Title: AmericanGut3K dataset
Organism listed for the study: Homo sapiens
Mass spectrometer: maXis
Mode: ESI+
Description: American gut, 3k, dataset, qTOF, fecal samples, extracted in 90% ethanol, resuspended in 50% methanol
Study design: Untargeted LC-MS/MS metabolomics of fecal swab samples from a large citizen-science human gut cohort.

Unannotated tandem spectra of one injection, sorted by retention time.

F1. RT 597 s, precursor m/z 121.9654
Mass, Relative intensity
80.940, 3
121.966, 100

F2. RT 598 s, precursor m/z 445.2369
Mass, Relative intensity
101.071, 10
107.966, 7
116.065, 9
147.014, 9
152.043, 8
158.960, 11
174.018, 7
190.015, 9
199.009, 9
212.091, 8
225.045, 8
226.946, 8
277.101, 6
295.195, 6
316.843, 8
337.022, 7
351.911, 8
352.100, 10
443.242, 10
443.298, 66
443.336, 57
445.239, 100

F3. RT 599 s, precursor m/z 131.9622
Mass, Relative intensity
86.096, 19
106.047, 6
121.966, 100
122.971, 5

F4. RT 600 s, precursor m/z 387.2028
Mass, Relative intensity
139.049, 5
140.062, 5
169.204, 5
252.881, 5
281.039, 5
303.108, 4
371.229, 5
384.289, 4
385.227, 9
385.255, 20
385.287, 17
387.200, 100

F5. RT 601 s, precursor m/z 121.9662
Mass, Relative intensity
103.957, 1
121.965, 100

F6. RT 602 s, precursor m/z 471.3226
Mass, Relative intensity
82.945, 8
107.079, 12
133.090, 13
158.962, 9
200.085, 10
208.845, 9
233.026, 18
243.930, 10
247.095, 12
276.075, 10
281.013, 9
286.122, 8
299.021, 8
301.945, 7
304.187, 9
347.186, 10
353.158, 7
404.999, 10
427.251, 16
469.295, 10
469.347, 11
471.326, 100

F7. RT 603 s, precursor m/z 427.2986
Mass, Relative intensity
90.977, 100
123.041, 21
158.957, 17
162.988, 35
164.998, 18
172.202, 20
176.063, 27
190.907, 44
208.889, 17
209.076, 38
226.952, 20
257.039, 23
261.077, 35
269.074, 37
274.954, 24
310.970, 30
324.205, 20
358.953, 18
361.002, 18
365.981, 25
381.181, 21
425.215, 55

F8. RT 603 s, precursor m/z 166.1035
Mass, Relative intensity
83.060, 6
124.087, 100
125.083, 11
148.085, 5

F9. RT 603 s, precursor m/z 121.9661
Mass, Relative intensity
89.879, 1
98.953, 2
121.966, 100

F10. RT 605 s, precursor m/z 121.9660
Mass, Relative intensity
103.955, 2
105.070, 2
121.965, 100

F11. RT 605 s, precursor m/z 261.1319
Mass, Relative intensity
90.979, 17
118.970, 8
123.042, 8
150.092, 5
171.104, 8
180.874, 8
191.121, 6
203.093, 7
220.106, 8
256.151, 12
261.131, 100

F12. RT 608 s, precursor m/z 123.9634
Mass, Relative intensity
83.060, 17
123.964, 100

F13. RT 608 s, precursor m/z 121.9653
Mass, Relative intensity
83.060, 1
103.960, 2
121.966, 100

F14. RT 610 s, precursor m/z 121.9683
Mass, Relative intensity
82.936, 2
98.952, 2
105.069, 2
121.966, 100

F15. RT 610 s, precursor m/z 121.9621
Mass, Relative intensity
103.956, 2
121.966, 100

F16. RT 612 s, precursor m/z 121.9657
Mass, Relative intensity
95.057, 1
121.966, 100

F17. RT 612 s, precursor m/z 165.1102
Mass, Relative intensity
83.060, 7
123.043, 8
124.087, 100
125.066, 13

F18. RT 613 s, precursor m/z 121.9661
Mass, Relative intensity
80.938, 1
85.090, 2
103.954, 3
121.966, 100

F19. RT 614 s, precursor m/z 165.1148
Mass, Relative intensity
83.060, 15
107.062, 4
121.085, 5
124.087, 100
125.072, 7
126.063, 5
138.131, 7
148.085, 16
165.114, 99

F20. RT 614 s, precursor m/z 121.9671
Mass, Relative intensity
98.949, 2
121.965, 100

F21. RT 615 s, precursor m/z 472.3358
Mass, Relative intensity
80.946, 74
95.085, 88
107.964, 58
115.074, 93
129.987, 47
140.070, 56
153.087, 84
233.020, 47
236.996, 67
252.129, 54
283.260, 60
304.998, 44
336.984, 63
347.133, 60
350.964, 44
390.959, 60
419.266, 70
425.299, 74
427.826, 51
433.991, 63
469.344, 44
469.391, 100

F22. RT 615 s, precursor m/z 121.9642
Mass, Relative intensity
80.941, 3
96.078, 2
98.950, 3
100.076, 2
121.965, 100

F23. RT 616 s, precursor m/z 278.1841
Mass, Relative intensity
82.944, 11
90.976, 5
91.047, 7
117.070, 7
133.070, 9
140.971, 10
149.130, 8
155.083, 7
191.086, 7
192.089, 6
201.123, 10
217.106, 6
218.100, 7
219.145, 6
233.134, 55
234.136, 18
278.187, 100

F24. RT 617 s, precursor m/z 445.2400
Mass, Relative intensity
80.947, 10
90.978, 8
107.967, 7
140.071, 9
148.008, 10
171.067, 6
201.107, 7
208.931, 9
259.050, 6
274.977, 7
285.031, 7
285.130, 6
324.235, 6
334.149, 7
399.240, 29
400.969, 8
413.286, 11
442.364, 6
443.203, 6
443.297, 87
443.339, 50
445.243, 100

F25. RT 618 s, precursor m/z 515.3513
Mass, Relative intensity
80.953, 8
82.940, 6
90.983, 7
147.023, 8
162.009, 7
204.077, 8
233.027, 5
247.013, 8
256.267, 6
268.069, 7
282.927, 5
289.179, 5
296.967, 5
310.194, 8
311.291, 11
342.790, 7
348.985, 6
400.992, 5
451.207, 5
512.499, 7
513.507, 5
515.356, 100

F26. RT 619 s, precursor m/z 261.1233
Mass, Relative intensity
107.966, 93
126.024, 59
158.964, 81
194.819, 96
202.138, 100
204.100, 78

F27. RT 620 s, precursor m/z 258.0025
Mass, Relative intensity
87.980, 8
90.976, 100
103.987, 7
104.008, 22
144.968, 6
174.101, 7
190.015, 8
227.088, 9
256.265, 8

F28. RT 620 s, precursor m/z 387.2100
Mass, Relative intensity
106.963, 15
150.933, 21
218.928, 17
221.956, 15
222.249, 35
247.173, 19
287.139, 17
318.983, 12
325.137, 24
329.039, 35
339.215, 20
341.194, 17
354.141, 12
385.220, 44
385.260, 100
385.297, 57

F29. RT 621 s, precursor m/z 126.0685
Mass, Relative intensity
83.067, 25
84.043, 26
84.082, 8
126.067, 100

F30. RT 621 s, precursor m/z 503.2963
Mass, Relative intensity
163.005, 23
177.014, 18
202.987, 24
228.229, 16
230.983, 36
247.160, 18
296.116, 19
341.005, 20
368.165, 30
373.978, 24
386.961, 20
399.237, 22
402.953, 22
415.230, 16
434.900, 20
437.200, 36
442.976, 16
457.294, 66
459.010, 17
459.275, 20
491.860, 20
501.342, 100

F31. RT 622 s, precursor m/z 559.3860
Mass, Relative intensity
123.041, 11
155.963, 10
158.964, 16
184.977, 9
184.997, 8
191.011, 8
214.097, 9
226.951, 17
268.015, 9
278.982, 9
304.951, 13
337.060, 9
351.949, 9
393.137, 9
451.004, 10
513.163, 12
515.010, 8
515.293, 8
515.320, 11
557.362, 8
557.519, 8
559.381, 100

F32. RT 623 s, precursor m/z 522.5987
Mass, Relative intensity
80.948, 5
81.033, 5
168.040, 6
169.033, 4
170.031, 4
190.905, 4
191.027, 5
216.919, 11
218.928, 4
248.064, 6
286.985, 4
293.204, 4
349.988, 4
386.982, 5
387.163, 6
433.296, 4
455.133, 4
475.962, 4
478.813, 4
479.008, 4
479.130, 7
522.601, 100

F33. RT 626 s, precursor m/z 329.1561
Mass, Relative intensity
90.974, 21
91.051, 8
132.987, 7
160.961, 9
177.045, 6
191.034, 5
207.129, 10
243.105, 6
260.995, 8
261.143, 11
283.168, 11
284.300, 7
300.009, 6
310.873, 6
310.982, 10
327.163, 8
327.371, 13
329.157, 100

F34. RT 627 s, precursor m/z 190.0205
Mass, Relative intensity
87.973, 22
104.008, 100
105.002, 10
122.023, 6
130.026, 19
135.094, 6
165.984, 14

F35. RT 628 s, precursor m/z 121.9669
Mass, Relative intensity
83.058, 3
84.043, 3
121.966, 100

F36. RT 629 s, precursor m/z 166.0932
Mass, Relative intensity
83.060, 47
84.040, 9
108.002, 7
124.087, 100
148.088, 40

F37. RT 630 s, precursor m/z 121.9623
Mass, Relative intensity
76.994, 2
98.948, 2
105.071, 2
121.966, 100
